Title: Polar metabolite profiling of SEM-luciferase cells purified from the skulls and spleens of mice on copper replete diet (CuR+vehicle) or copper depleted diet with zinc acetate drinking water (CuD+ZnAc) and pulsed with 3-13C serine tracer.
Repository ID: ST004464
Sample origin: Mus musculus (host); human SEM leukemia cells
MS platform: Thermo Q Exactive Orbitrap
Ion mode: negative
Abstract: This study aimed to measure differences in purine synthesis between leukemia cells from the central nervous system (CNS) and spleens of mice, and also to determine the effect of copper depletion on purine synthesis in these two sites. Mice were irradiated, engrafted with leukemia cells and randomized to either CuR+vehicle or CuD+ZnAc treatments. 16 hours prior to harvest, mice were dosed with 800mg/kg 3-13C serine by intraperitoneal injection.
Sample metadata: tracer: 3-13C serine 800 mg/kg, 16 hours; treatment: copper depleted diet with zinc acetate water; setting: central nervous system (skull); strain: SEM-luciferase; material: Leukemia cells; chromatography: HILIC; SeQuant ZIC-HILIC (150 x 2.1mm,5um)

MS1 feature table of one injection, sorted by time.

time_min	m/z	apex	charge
9.90	442.005	2.0e5	-
9.92	377.018	1.9e6	-
9.92	393.013	1.7e6	-
9.92	133.008	9.8e5	-
9.92	337.042	6.3e5	-
9.92	376.022	6.2e5	-
9.92	295.068	6.2e5	-
9.92	431.038	5.4e5	-
9.92	392.017	4.6e5	-
9.92	167.002	4.5e5	-
9.92	153.020	2.9e5	-
9.92	226.040	2.4e5	-
9.94	395.029	9.3e5	-
9.94	493.946	5.4e5	-
9.94	357.001	5.3e5	-
9.94	303.096	4.5e5	-
9.94	115.077	3.0e5	-
9.96	407.085	4.7e5	-
9.96	153.992	4.5e5	-
9.96	394.033	2.8e5	-
9.96	172.026	2.6e5	-
9.98	277.034	2.6e6	-
9.98	133.009	2.2e6	-
9.98	177.005	6.6e5	-
9.98	152.996	4.4e5	-
9.98	106.023	3.6e5	-
9.98	284.268	2.9e5	-
10.00	176.931	2.9e5	-
10.00	314.994	2.4e5	-
10.00	557.082	2.4e5	-
10.02	319.013	4.4e6	1
10.02	351.039	4.4e6	-
10.02	332.032	2.2e6	-
10.02	71.014	2.2e6	-
10.02	318.016	1.2e6	-
10.02	350.043	1.1e6	-
10.02	320.076	8.4e5	-
10.02	225.062	7.3e5	-
10.02	296.017	3.1e5	-
10.02	247.027	3.0e5	-
10.02	313.166	2.7e5	-
10.02	395.066	2.3e5	-
10.02	229.036	2.2e5	-
10.04	303.037	1.8e6	-
10.04	222.063	1.7e6	-
10.04	239.078	1.3e6	-
10.04	197.978	1.1e6	-
10.04	259.047	4.2e5	-
10.04	170.009	3.2e5	-
10.04	294.985	2.8e5	-
10.04	145.062	2.7e5	-
10.04	235.047	2.7e5	-
10.04	91.040	2.5e5	-
10.04	298.025	2.2e5	-
10.04	164.036	1.7e5	-
10.06	401.017	1.7e6	-
10.06	215.033	1.1e6	-
10.06	299.016	1.0e6	-
10.06	252.974	1.0e6	-
10.06	125.025	1.0e6	-
10.06	230.992	8.5e5	-
10.06	201.039	6.0e5	-
10.06	318.037	5.1e5	-
10.06	336.063	4.9e5	-
10.06	250.973	4.4e5	-
10.06	301.021	4.0e5	-
10.06	198.018	3.6e5	-
10.06	782.031	3.3e5	-
10.06	136.963	3.2e5	-
10.06	238.978	3.2e5	-
10.06	523.076	3.1e5	-
10.06	91.717	2.8e5	-
10.06	502.952	2.4e5	-
10.06	148.044	2.1e5	-
10.06	127.052	2.1e5	-
10.07	170.994	2.5e6	-
10.07	140.036	7.1e5	-
10.07	352.042	6.4e5	-
10.07	738.988	5.0e5	-
10.07	154.051	4.7e5	-
10.07	217.031	3.9e5	-
10.07	119.017	2.8e5	-
10.07	209.057	2.7e5	-
10.07	391.090	2.7e5	-
10.07	499.202	2.3e5	-
10.07	407.065	2.2e5	-
10.09	221.061	4.3e6	-
10.09	319.038	8.3e5	-
10.09	308.993	6.9e5	-
10.09	465.071	3.9e5	-
10.09	131.083	2.4e5	-
10.09	387.119	2.1e5	-
10.11	316.037	1.1e6	-
10.11	118.952	8.2e5	-
10.11	321.065	5.3e5	-
10.11	159.011	5.1e5	-
10.11	304.038	2.4e5	-
10.13	133.010	2.2e6	-
10.13	315.018	1.3e6	-
10.13	305.033	1.2e6	-
